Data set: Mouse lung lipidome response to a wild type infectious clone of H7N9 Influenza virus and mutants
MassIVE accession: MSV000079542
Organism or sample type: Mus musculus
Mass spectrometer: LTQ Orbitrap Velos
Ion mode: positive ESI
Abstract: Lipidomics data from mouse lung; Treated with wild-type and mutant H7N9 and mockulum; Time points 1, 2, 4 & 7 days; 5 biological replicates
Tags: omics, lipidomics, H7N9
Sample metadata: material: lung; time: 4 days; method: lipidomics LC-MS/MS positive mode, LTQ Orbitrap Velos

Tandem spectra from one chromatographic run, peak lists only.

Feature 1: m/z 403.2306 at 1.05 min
mz | 202.2104 | 314.0901 | 331.3265 | 332.3193 | 340.1906 | 343.1360 | 358.3900 | 359.2041 | 385.2839 | 386.2853
height | 999 | 128 | 127 | 253 | 183 | 409 | 303 | 344 | 212 | 168

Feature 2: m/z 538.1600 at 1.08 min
mz | 149.0439 | 151.0408 | 281.0495 | 282.0493 | 283.0468 | 299.0605 | 300.0604 | 301.0573 | 346.9717 | 417.0330
height | 860 | 265 | 531 | 288 | 768 | 786 | 343 | 999 | 315 | 738

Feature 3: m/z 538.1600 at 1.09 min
mz | 281.0644 | 281.9407 | 282.9837 | 416.9695 | 504.1544 | 505.1356 | 520.1578 | 521.1557 | 521.9846
height | 91 | 45 | 136 | 23 | 22 | 370 | 82 | 999 | 21

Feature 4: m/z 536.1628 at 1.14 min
mz | 149.0440 | 167.0545 | 221.0830 | 223.0623 | 281.0497 | 299.0602 | 341.0163 | 344.9743 | 359.0266 | 415.0345
height | 587 | 125 | 119 | 114 | 783 | 999 | 105 | 235 | 173 | 467

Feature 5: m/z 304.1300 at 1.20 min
mz | 166.1457 | 171.0221 | 199.0275 | 216.0614 | 231.0423 | 233.0577 | 244.1086 | 261.0889 | 302.0971 | 304.1318
height | 104 | 32 | 45 | 33 | 247 | 999 | 87 | 27 | 80 | 213

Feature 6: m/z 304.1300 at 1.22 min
mz | 166.1629 | 167.1911 | 232.2394 | 233.0471 | 244.1989 | 259.1951 | 260.0854 | 261.1815 | 286.1870 | 287.2568
height | 89 | 86 | 161 | 999 | 104 | 85 | 233 | 161 | 128 | 116

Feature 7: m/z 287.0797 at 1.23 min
mz | 97.0045 | 111.0204 | 149.1192 | 177.0666 | 201.0155 | 205.0470 | 225.0136 | 227.0288 | 227.0791 | 259.9695
height | 30 | 23 | 169 | 999 | 23 | 275 | 31 | 73 | 88 | 44

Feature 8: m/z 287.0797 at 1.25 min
mz | 149.1254 | 177.0028 | 205.1192 | 226.9653 | 243.1682 | 244.1368 | 246.0699 | 258.1299 | 269.1954 | 270.2042
height | 93 | 999 | 433 | 627 | 129 | 96 | 101 | 145 | 276 | 145

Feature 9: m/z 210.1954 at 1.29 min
mz | 139.0809 | 149.9895 | 153.1039 | 165.0404 | 165.9162 | 167.1203 | 192.1077 | 193.0939
height | 125 | 319 | 51 | 999 | 65 | 50 | 63 | 67

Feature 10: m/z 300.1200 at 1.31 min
mz | 229.0585 | 240.0278 | 255.2399 | 256.2435 | 257.0705 | 258.9045 | 271.1580 | 282.1079 | 283.1792 | 298.1639
height | 999 | 259 | 72 | 40 | 390 | 38 | 96 | 92 | 225 | 72

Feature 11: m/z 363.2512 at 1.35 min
mz | 99.0811 | 149.0553 | 205.0592 | 247.0764 | 265.0774 | 303.1467 | 304.0041 | 319.2031 | 345.1270 | 346.1838
height | 360 | 138 | 198 | 999 | 249 | 82 | 57 | 69 | 353 | 76

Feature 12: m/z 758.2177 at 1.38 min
mz | 207.0517 | 281.0167 | 340.9613 | 355.1005 | 415.1625 | 429.0919 | 503.1028 | 503.8432 | 740.2659 | 741.2629
height | 32 | 999 | 191 | 147 | 50 | 496 | 722 | 37 | 77 | 63

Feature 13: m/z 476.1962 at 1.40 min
mz | 221.0548 | 295.1315 | 369.1635 | 413.0630 | 416.1349 | 432.1155 | 441.2659 | 443.2619 | 458.0033 | 459.2312
height | 58 | 49 | 372 | 121 | 104 | 63 | 49 | 52 | 231 | 999

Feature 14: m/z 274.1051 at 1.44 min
mz | 201.0160 | 203.0315 | 214.0657 | 214.0836 | 231.0628 | 274.1046
height | 151 | 999 | 21 | 84 | 51 | 153

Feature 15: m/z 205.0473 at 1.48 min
mz | 109.1392 | 131.0500 | 145.0183 | 149.0305 | 159.0979 | 160.0305 | 161.0349 | 163.9760 | 169.0615 | 187.1126
height | 81 | 48 | 88 | 99 | 134 | 50 | 136 | 999 | 51 | 160

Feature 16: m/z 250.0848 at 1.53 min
mz | 175.2195 | 180.9070 | 186.1913 | 205.0688 | 206.0146 | 207.0084 | 214.0863 | 222.1887 | 232.1057 | 233.0870
height | 25 | 24 | 23 | 64 | 617 | 999 | 32 | 26 | 118 | 27

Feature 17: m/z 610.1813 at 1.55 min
mz | 149.0443 | 221.0832 | 239.0938 | 281.0497 | 285.0084 | 299.0605 | 355.0683 | 400.9829 | 415.0341 | 418.9930
height | 162 | 255 | 128 | 136 | 290 | 211 | 999 | 109 | 97 | 60

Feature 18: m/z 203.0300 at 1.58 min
mz | 142.1584 | 143.0107 | 157.0263 | 159.0057 | 159.0218 | 159.0419 | 161.0212 | 171.0167 | 201.0160 | 203.0314
height | 301 | 73 | 81 | 116 | 135 | 180 | 129 | 103 | 421 | 999

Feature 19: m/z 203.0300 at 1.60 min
mz | 115.0400 | 142.1785 | 143.0432 | 147.0599 | 156.8560 | 158.9558 | 161.9348 | 169.9496 | 184.0287 | 186.1561
height | 60 | 118 | 249 | 22 | 36 | 107 | 999 | 51 | 64 | 68

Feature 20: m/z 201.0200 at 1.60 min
mz | 142.0028 | 157.0262 | 159.0055 | 159.9693 | 160.0131 | 170.0088 | 173.9924 | 175.0367 | 177.9797 | 185.0321
height | 460 | 999 | 363 | 576 | 291 | 110 | 125 | 114 | 182 | 130

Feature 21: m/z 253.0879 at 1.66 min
mz | 59.0682 | 193.1358 | 195.1033 | 197.0763 | 207.2156 | 209.0850 | 211.0761 | 217.1274 | 225.1304 | 235.1203
height | 133 | 199 | 149 | 149 | 133 | 253 | 152 | 317 | 123 | 999

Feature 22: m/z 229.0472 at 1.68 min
mz | 115.0094 | 153.1531 | 155.1926 | 157.0754 | 171.1087 | 185.1933 | 188.0056 | 201.1597 | 211.1922 | 212.1011
height | 52 | 72 | 85 | 171 | 57 | 84 | 150 | 79 | 389 | 999

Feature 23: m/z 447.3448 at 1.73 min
mz | 85.1147 | 140.9947 | 141.8336 | 149.0022 | 289.1130 | 307.1642 | 402.1184 | 429.1978 | 430.1982 | 431.0488
height | 97 | 573 | 44 | 76 | 808 | 430 | 62 | 96 | 110 | 999

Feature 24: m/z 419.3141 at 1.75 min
mz | 127.0391 | 148.9942 | 265.2578 | 275.0772 | 293.1652 | 338.1395 | 361.1521 | 377.2895 | 401.1156 | 402.1274
height | 531 | 128 | 62 | 999 | 340 | 53 | 54 | 47 | 162 | 170

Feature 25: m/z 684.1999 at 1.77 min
mz | 149.0440 | 221.0827 | 225.0415 | 239.0939 | 281.0493 | 285.0081 | 341.0162 | 355.0680 | 359.0266 | 429.0867
height | 355 | 351 | 282 | 181 | 139 | 217 | 698 | 567 | 999 | 306

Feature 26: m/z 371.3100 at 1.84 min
mz | 111.0415 | 128.9436 | 147.0047 | 241.1914 | 259.1537 | 283.1162 | 329.0604 | 353.0800 | 354.1948 | 355.0453
height | 51 | 211 | 236 | 276 | 913 | 52 | 182 | 89 | 50 | 999

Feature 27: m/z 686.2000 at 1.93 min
mz | 340.9864 | 343.0589 | 355.1113 | 356.0181 | 357.1965 | 429.0631 | 430.1002 | 431.0573 | 667.9761 | 676.6129
height | 67 | 64 | 125 | 100 | 66 | 370 | 317 | 999 | 50 | 49

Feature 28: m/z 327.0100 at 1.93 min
mz | 98.9838 | 174.9913 | 240.9868 | 250.9993 | 283.0337
height | 999 | 373 | 48 | 45 | 59

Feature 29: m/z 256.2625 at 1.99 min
mz | 110.0911 | 146.0840 | 211.1880 | 212.0314 | 214.0796 | 215.9482 | 220.1632 | 228.0765 | 238.1180 | 239.2210
height | 141 | 97 | 157 | 146 | 96 | 78 | 111 | 193 | 999 | 418

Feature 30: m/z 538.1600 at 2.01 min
mz | 149.0440 | 151.0409 | 281.0496 | 282.0496 | 283.0469 | 299.0601 | 300.0607 | 301.0575 | 346.9731 | 417.0329
height | 870 | 269 | 696 | 247 | 724 | 899 | 420 | 999 | 316 | 844

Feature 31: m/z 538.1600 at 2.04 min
mz | 281.0317 | 282.0008 | 283.0438 | 504.3527 | 505.1318 | 519.5632 | 521.1116
height | 96 | 43 | 121 | 35 | 385 | 20 | 999

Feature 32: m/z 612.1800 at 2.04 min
mz | 149.0442 | 221.0828 | 223.0795 | 239.0931 | 285.0088 | 287.0059 | 299.0607 | 355.0678 | 356.0689 | 357.0657
height | 214 | 324 | 139 | 157 | 223 | 187 | 193 | 642 | 349 | 999

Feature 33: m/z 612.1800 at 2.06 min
mz | 221.1016 | 283.0752 | 355.1473 | 356.0244 | 357.0621 | 357.9425 | 373.1335 | 579.1804 | 594.4893 | 595.3041
height | 56 | 49 | 644 | 396 | 999 | 54 | 77 | 142 | 58 | 56

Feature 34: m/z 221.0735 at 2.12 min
mz | 141.0904 | 157.9430 | 161.0983 | 162.1218 | 162.9563 | 176.0323 | 179.1742 | 179.9944 | 191.1208 | 203.2108
height | 221 | 90 | 157 | 177 | 101 | 315 | 307 | 195 | 220 | 999

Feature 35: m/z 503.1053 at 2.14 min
mz | 221.0413 | 281.0882 | 414.9334 | 439.4748 | 443.1543 | 457.3752 | 458.4374 | 485.2321 | 485.8605 | 486.4960
height | 126 | 999 | 345 | 172 | 215 | 163 | 338 | 474 | 294 | 177

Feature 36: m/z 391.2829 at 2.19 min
mz | 113.0464 | 148.9247 | 166.9390 | 261.0077 | 279.0861 | 373.1708
height | 305 | 925 | 184 | 228 | 999 | 48

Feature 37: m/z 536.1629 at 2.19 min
mz | 149.0442 | 167.0546 | 221.0833 | 223.0623 | 281.0499 | 299.0604 | 341.0162 | 344.9749 | 359.0270 | 415.0347
height | 543 | 109 | 124 | 108 | 735 | 999 | 93 | 219 | 149 | 444

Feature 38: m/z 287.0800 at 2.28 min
mz | 177.0244 | 205.0812 | 213.2692 | 227.1194 | 228.2216 | 241.1471 | 242.2059 | 242.9327 | 269.2489 | 270.2086
height | 999 | 154 | 60 | 384 | 59 | 55 | 59 | 66 | 259 | 217

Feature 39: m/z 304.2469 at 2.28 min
mz | 123.9370 | 231.0432 | 231.1065 | 233.0575 | 244.0976 | 291.7937 | 302.0989
height | 53 | 90 | 64 | 999 | 111 | 64 | 283

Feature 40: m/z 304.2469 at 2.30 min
mz | 232.1973 | 233.0760 | 241.1774 | 245.0432 | 246.2076 | 259.1716 | 262.9797 | 286.1098 | 287.1712 | 288.0765
height | 226 | 999 | 368 | 152 | 189 | 159 | 220 | 329 | 985 | 163

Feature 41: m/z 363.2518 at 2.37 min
mz | 99.1193 | 149.0012 | 205.0565 | 246.2044 | 247.1147 | 265.1867 | 304.1809 | 305.0944 | 345.1601 | 346.1820
height | 422 | 159 | 48 | 65 | 999 | 164 | 41 | 47 | 321 | 54

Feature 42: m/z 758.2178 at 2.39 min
mz | 267.0519 | 281.0683 | 295.1070 | 341.1006 | 355.0876 | 415.1086 | 429.0665 | 503.1450 | 739.9994 | 741.1523
height | 83 | 909 | 50 | 178 | 105 | 96 | 553 | 999 | 62 | 81

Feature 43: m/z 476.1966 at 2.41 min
mz | 169.0193 | 221.1278 | 295.1446 | 369.1511 | 395.2239 | 413.2950 | 431.0754 | 443.2074 | 458.0974 | 459.1356
height | 36 | 78 | 46 | 283 | 35 | 125 | 79 | 69 | 145 | 999

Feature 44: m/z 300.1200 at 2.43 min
mz | 229.0658 | 240.0964 | 254.2533 | 255.2429 | 257.1389 | 258.8984 | 271.2662 | 282.2090 | 283.1140 | 298.2284
height | 999 | 182 | 99 | 259 | 205 | 192 | 139 | 415 | 812 | 103

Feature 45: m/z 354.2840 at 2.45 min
mz | 103.0455 | 175.0796 | 266.9808 | 283.0592 | 291.2716 | 294.0295 | 309.1741 | 310.1894 | 336.0262 | 337.1738
height | 999 | 630 | 123 | 90 | 47 | 41 | 180 | 62 | 279 | 478

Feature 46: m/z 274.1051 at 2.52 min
mz | 201.0159 | 203.0314 | 214.0837 | 231.0626 | 274.1044
height | 153 | 999 | 76 | 28 | 104

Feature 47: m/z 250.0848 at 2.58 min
mz | 116.0583 | 155.0029 | 161.0239 | 190.0672 | 191.0804 | 205.0439 | 206.0473 | 206.9560 | 232.0556 | 233.1445
height | 52 | 47 | 53 | 47 | 70 | 100 | 359 | 999 | 116 | 132

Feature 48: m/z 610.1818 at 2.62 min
mz | 149.0441 | 221.0831 | 239.0936 | 281.0495 | 285.0082 | 299.0602 | 355.0680 | 400.9824 | 415.0348 | 418.9936
height | 155 | 294 | 124 | 138 | 292 | 198 | 999 | 141 | 91 | 58

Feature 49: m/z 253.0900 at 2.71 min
mz | 147.0778 | 179.1205 | 193.0544 | 195.0156 | 197.2062 | 207.1737 | 209.0285 | 211.1220 | 217.2302 | 235.1778
height | 52 | 51 | 71 | 239 | 71 | 209 | 218 | 65 | 208 | 999

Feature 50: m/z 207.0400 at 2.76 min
mz | 93.1186 | 95.0461 | 109.1485 | 111.1283 | 121.0491 | 137.1141 | 165.1397 | 166.0464 | 171.0784 | 189.0531
height | 104 | 79 | 296 | 60 | 61 | 92 | 186 | 227 | 124 | 999

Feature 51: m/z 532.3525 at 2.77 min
mz | 319.1075 | 375.1705 | 431.2327 | 487.2948 | 532.3522
height | 39 | 999 | 776 | 278 | 47

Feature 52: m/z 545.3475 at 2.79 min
mz | 279.3158 | 406.3730 | 464.3087 | 472.3700 | 482.3185 | 499.5308 | 500.2125 | 513.2618 | 527.3899 | 528.3438
height | 336 | 354 | 330 | 380 | 790 | 431 | 999 | 326 | 853 | 470

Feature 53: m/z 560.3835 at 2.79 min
mz | 335.2884 | 462.5215 | 487.4498 | 497.3979 | 504.3862 | 515.2798 | 516.3820 | 526.3724 | 542.4701 | 543.6199
height | 125 | 130 | 999 | 265 | 221 | 582 | 139 | 132 | 400 | 128

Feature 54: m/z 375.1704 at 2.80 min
mz | 263.0455 | 319.1081 | 375.1706
height | 999 | 820 | 186

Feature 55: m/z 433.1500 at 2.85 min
mz | 159.0974 | 215.0973 | 223.0178 | 244.9743 | 271.1945 | 279.1014 | 321.0140 | 335.1747 | 376.1949 | 377.1084
height | 28 | 102 | 88 | 122 | 29 | 316 | 347 | 172 | 109 | 999

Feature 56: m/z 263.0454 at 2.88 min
mz | 147.1909 | 149.1150 | 165.0285 | 189.1421 | 203.1765 | 205.0593 | 217.0825 | 227.1245 | 245.1912 | 246.2052
height | 63 | 87 | 89 | 107 | 113 | 57 | 170 | 49 | 999 | 86

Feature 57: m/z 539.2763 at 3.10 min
mz | 269.1951 | 293.2057 | 311.2578 | 385.2990 | 493.4021 | 506.2538 | 520.6119 | 521.4017 | 522.2175 | 530.7729
height | 86 | 311 | 584 | 999 | 77 | 209 | 113 | 825 | 525 | 69

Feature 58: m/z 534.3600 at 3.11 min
mz | 184.0731 | 375.1695 | 376.1738 | 377.1762 | 431.2354 | 432.2360 | 433.2387 | 488.2991 | 489.3012 | 534.3593
height | 27 | 124 | 458 | 587 | 45 | 440 | 999 | 131 | 722 | 291

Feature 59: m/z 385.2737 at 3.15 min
mz | 175.2137 | 255.2628 | 293.2142 | 311.3175 | 338.2693 | 340.3181 | 341.2772 | 349.3703 | 367.2727 | 368.3846
height | 150 | 110 | 327 | 276 | 192 | 183 | 106 | 148 | 999 | 231

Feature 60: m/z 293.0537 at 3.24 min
mz | 197.0706 | 215.0834 | 243.0585 | 247.1437 | 257.2021 | 261.0316 | 275.0647
height | 381 | 999 | 156 | 21 | 25 | 980 | 708

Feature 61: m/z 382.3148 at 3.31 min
mz | 103.0585 | 175.0013 | 311.2314 | 322.3188 | 337.2117 | 338.2445 | 346.3694 | 347.3533 | 364.2344 | 365.2403
height | 904 | 431 | 89 | 106 | 580 | 447 | 175 | 83 | 999 | 563

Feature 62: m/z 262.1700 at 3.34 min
mz | 116.0314 | 118.0237 | 133.0620 | 145.0949 | 191.2176 | 198.0720 | 219.1180 | 230.0840 | 230.9540 | 245.1695
height | 84 | 24 | 29 | 43 | 32 | 110 | 76 | 999 | 24 | 203

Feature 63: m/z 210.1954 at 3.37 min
mz | 91.0363 | 105.9710 | 123.9814 | 139.1224 | 149.0127 | 150.0206 | 151.0571 | 165.9916 | 180.9504 | 210.1954
height | 318 | 121 | 158 | 115 | 215 | 202 | 412 | 618 | 109 | 999

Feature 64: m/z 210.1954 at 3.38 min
mz | 63.0260 | 110.1260 | 118.0251 | 149.9511 | 150.9512 | 165.0571 | 165.9780 | 168.0780 | 182.0249 | 191.9864
height | 36 | 30 | 26 | 245 | 999 | 71 | 82 | 77 | 37 | 425

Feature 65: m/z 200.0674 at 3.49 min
mz | 98.9751 | 116.9714 | 140.9942 | 157.0260 | 157.9738 | 158.9671 | 158.9780 | 175.9842 | 176.9882 | 200.0701
height | 187 | 217 | 145 | 114 | 760 | 141 | 999 | 220 | 317 | 164

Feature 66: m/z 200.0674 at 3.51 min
mz | 140.0296 | 140.9767 | 153.8076 | 157.9036 | 158.9002 | 176.9923 | 181.9109 | 183.0504
height | 246 | 307 | 30 | 148 | 999 | 39 | 113 | 52

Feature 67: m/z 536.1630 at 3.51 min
mz | 149.0441 | 167.0545 | 221.0834 | 281.0499 | 299.0604 | 326.9639 | 341.0160 | 344.9747 | 359.0271 | 415.0347
height | 672 | 153 | 114 | 747 | 999 | 83 | 85 | 329 | 116 | 169

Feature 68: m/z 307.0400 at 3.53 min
mz | 153.1375 | 175.0007 | 207.0425 | 209.0396 | 246.9962 | 258.1785 | 262.9590 | 264.0842 | 289.9109 | 307.0423
height | 45 | 675 | 124 | 235 | 111 | 37 | 84 | 306 | 121 | 999

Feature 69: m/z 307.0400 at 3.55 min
mz | 174.9945 | 224.9878 | 246.9728 | 263.1996 | 264.1766 | 266.0025 | 284.1710 | 289.1579 | 289.9153 | 290.7474
height | 679 | 77 | 556 | 125 | 366 | 95 | 75 | 999 | 727 | 65

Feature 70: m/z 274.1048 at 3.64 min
mz | 98.9749 | 159.0055 | 159.0417 | 161.0208 | 171.0163 | 201.0156 | 203.0312 | 214.0833 | 231.0623 | 274.1041
height | 46 | 46 | 36 | 29 | 34 | 329 | 999 | 87 | 67 | 115

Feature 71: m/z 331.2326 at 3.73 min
mz | 185.0747 | 187.1112 | 199.1117 | 252.9722 | 256.1550 | 274.1318 | 288.1886
height | 999 | 87 | 224 | 25 | 122 | 83 | 40

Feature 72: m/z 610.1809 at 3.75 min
mz | 149.0441 | 221.0831 | 239.0938 | 281.0498 | 285.0080 | 299.0601 | 355.0681 | 400.9838 | 415.0344 | 418.9933
height | 164 | 291 | 122 | 142 | 330 | 189 | 999 | 83 | 83 | 66

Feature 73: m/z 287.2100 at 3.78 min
mz | 116.0701 | 149.1190 | 155.1171 | 177.0666 | 205.0473 | 224.9656 | 227.0789 | 255.1803 | 270.1798 | 287.2067
height | 12 | 17 | 87 | 260 | 12 | 7 | 7 | 133 | 11 | 999

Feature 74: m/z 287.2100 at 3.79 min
mz | 177.0331 | 184.0604 | 185.0110 | 205.0825 | 227.1177 | 243.0890 | 255.1285 | 269.1758 | 270.1624 | 278.2010
height | 932 | 617 | 82 | 109 | 180 | 70 | 999 | 246 | 276 | 61

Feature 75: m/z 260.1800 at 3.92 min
mz | 85.1218 | 190.0710 | 197.1063 | 201.0972 | 203.1601 | 215.1222 | 228.2523 | 242.1763 | 243.1591 | 251.2571
height | 262 | 20 | 26 | 999 | 61 | 58 | 131 | 135 | 103 | 24

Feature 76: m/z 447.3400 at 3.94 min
mz | 85.0718 | 141.0368 | 289.1599 | 307.1593 | 311.3026 | 402.1895 | 415.3618 | 429.2148 | 430.2762 | 431.1331
height | 132 | 425 | 509 | 275 | 122 | 69 | 75 | 159 | 86 | 999

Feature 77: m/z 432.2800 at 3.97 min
mz | 98.9837 | 133.0853 | 172.1746 | 177.1113 | 208.9519 | 210.9490 | 322.9159 | 362.0235 | 415.2526 | 432.2767
height | 999 | 177 | 27 | 57 | 172 | 206 | 29 | 50 | 32 | 30

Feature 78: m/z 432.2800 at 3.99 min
mz | 319.1003 | 320.9816 | 321.9753 | 322.9512 | 344.1341 | 351.4180 | 369.2934 | 387.3382 | 414.2905 | 415.2875
height | 73 | 232 | 73 | 210 | 89 | 57 | 119 | 112 | 113 | 999

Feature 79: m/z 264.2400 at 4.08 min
mz | 152.1456 | 191.1604 | 191.9914 | 193.2160 | 219.1895 | 222.2800 | 223.2146 | 235.2653 | 236.2118 | 247.2302
height | 83 | 524 | 74 | 999 | 243 | 133 | 80 | 76 | 93 | 412

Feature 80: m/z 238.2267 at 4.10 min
mz | 150.1874 | 152.1254 | 164.1514 | 167.2097 | 175.1745 | 193.2425 | 196.0910 | 198.0383 | 220.2489 | 221.2740
height | 146 | 84 | 115 | 729 | 132 | 266 | 236 | 113 | 999 | 137

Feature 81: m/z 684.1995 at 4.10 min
mz | 149.0442 | 221.0828 | 225.0415 | 239.0932 | 285.0080 | 299.0594 | 341.0161 | 355.0673 | 359.0268 | 400.9816
height | 478 | 349 | 480 | 167 | 390 | 178 | 700 | 342 | 999 | 157

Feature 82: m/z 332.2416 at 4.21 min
mz | 85.0214 | 145.0616 | 255.0123 | 256.1662 | 273.2179 | 274.0932 | 288.2182 | 291.2472 | 315.2040 | 316.1294
height | 333 | 239 | 376 | 148 | 516 | 348 | 242 | 195 | 999 | 141

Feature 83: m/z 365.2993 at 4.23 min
mz | 156.1960 | 174.0910 | 305.1809 | 320.1712 | 333.1855 | 347.2218 | 348.1156
height | 43 | 999 | 29 | 157 | 64 | 205 | 34

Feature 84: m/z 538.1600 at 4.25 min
mz | 149.0440 | 151.0408 | 281.0495 | 282.0496 | 283.0469 | 299.0600 | 300.0606 | 301.0572 | 346.9718 | 417.0329
height | 961 | 250 | 705 | 299 | 727 | 913 | 361 | 999 | 371 | 244

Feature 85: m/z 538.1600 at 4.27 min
mz | 281.0389 | 282.1327 | 283.1324 | 433.3313 | 505.1627 | 520.4852 | 521.1769 | 522.0632
height | 88 | 45 | 129 | 24 | 454 | 98 | 999 | 22

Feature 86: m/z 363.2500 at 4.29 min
mz | 149.0504 | 247.0754 | 265.1836 | 303.1011 | 318.3854 | 322.0231 | 327.3113 | 331.2786 | 345.1976 | 346.2883
height | 254 | 999 | 210 | 50 | 84 | 43 | 146 | 70 | 472 | 112

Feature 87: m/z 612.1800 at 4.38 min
mz | 149.0440 | 221.0832 | 285.0081 | 287.0048 | 299.0597 | 301.0587 | 355.0679 | 356.0691 | 357.0653 | 402.9792
height | 258 | 286 | 238 | 225 | 145 | 125 | 620 | 362 | 999 | 148

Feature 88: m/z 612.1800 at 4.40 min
mz | 281.1376 | 283.0382 | 355.0358 | 356.0740 | 357.0366 | 373.0656 | 427.4578 | 579.1987 | 594.5793 | 595.1951
height | 49 | 53 | 648 | 353 | 999 | 63 | 59 | 129 | 70 | 63

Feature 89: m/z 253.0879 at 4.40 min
mz | 95.0851 | 108.9262 | 109.1003 | 115.9633 | 135.1166 | 197.1167 | 207.0075 | 209.0235 | 229.9211 | 235.1809
height | 713 | 498 | 999 | 537 | 532 | 596 | 528 | 830 | 887 | 661

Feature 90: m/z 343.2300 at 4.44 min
mz | 199.0576 | 201.1744 | 230.9944 | 240.2135 | 243.1511 | 297.3253 | 298.2105 | 307.1742 | 325.1351 | 326.2877
height | 166 | 999 | 82 | 117 | 87 | 41 | 48 | 28 | 181 | 40

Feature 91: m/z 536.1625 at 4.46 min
mz | 149.0440 | 167.0545 | 221.0832 | 223.0623 | 281.0497 | 299.0602 | 341.0164 | 344.9744 | 359.0263 | 415.0344
height | 513 | 117 | 107 | 93 | 715 | 999 | 82 | 198 | 138 | 400

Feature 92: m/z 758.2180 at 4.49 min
mz | 149.0440 | 184.0720 | 221.0824 | 225.0416 | 281.0498 | 299.0599 | 341.0156 | 355.0675 | 359.0269 | 415.0339
height | 648 | 399 | 372 | 373 | 758 | 999 | 521 | 443 | 606 | 540

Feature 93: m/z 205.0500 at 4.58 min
mz | 85.0966 | 123.0462 | 135.1636 | 144.9683 | 146.1461 | 160.9601 | 163.9040 | 177.1947 | 187.1375 | 188.0847
height | 71 | 60 | 48 | 160 | 85 | 112 | 999 | 141 | 216 | 659

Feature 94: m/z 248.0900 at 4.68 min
mz | 161.1928 | 166.1012 | 188.0869 | 189.1759 | 204.0836 | 204.9915 | 205.8434 | 230.1372 | 231.1687
height | 21 | 25 | 76 | 22 | 87 | 999 | 50 | 80 | 135

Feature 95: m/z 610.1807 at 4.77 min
mz | 149.0442 | 221.0833 | 239.0937 | 281.0499 | 285.0084 | 299.0605 | 355.0684 | 400.9836 | 415.0340 | 425.3238
height | 170 | 253 | 124 | 123 | 307 | 216 | 999 | 106 | 84 | 71

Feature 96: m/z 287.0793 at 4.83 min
mz | 177.0266 | 187.1999 | 205.0573 | 225.0543 | 227.1029 | 242.0995 | 244.1008 | 245.1762 | 269.1470 | 270.2244
height | 999 | 65 | 71 | 68 | 179 | 79 | 64 | 89 | 392 | 271

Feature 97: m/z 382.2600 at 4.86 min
mz | 103.0467 | 161.1453 | 175.1137 | 319.2430 | 322.2363 | 323.2379 | 337.2291 | 347.2820 | 364.1998 | 365.2346
height | 562 | 213 | 390 | 244 | 145 | 130 | 999 | 183 | 480 | 175

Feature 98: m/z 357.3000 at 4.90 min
mz | 115.0452 | 133.0296 | 155.1614 | 227.1846 | 245.1784 | 297.2958 | 299.2508 | 312.3168 | 313.1472 | 339.3532
height | 434 | 188 | 109 | 232 | 999 | 50 | 114 | 48 | 47 | 161

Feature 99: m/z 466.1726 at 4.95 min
mz | 94.0175 | 107.0215 | 184.0677 | 236.1192 | 337.0205 | 338.7993 | 355.2435 | 384.0197 | 393.0847 | 454.3013
height | 63 | 59 | 66 | 60 | 252 | 56 | 60 | 58 | 999 | 75

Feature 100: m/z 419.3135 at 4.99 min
mz | 127.1082 | 149.0701 | 265.2751 | 274.2700 | 275.1422 | 293.2018 | 374.2053 | 387.1429 | 401.1474 | 402.0652
height | 534 | 77 | 71 | 68 | 999 | 278 | 120 | 50 | 235 | 111
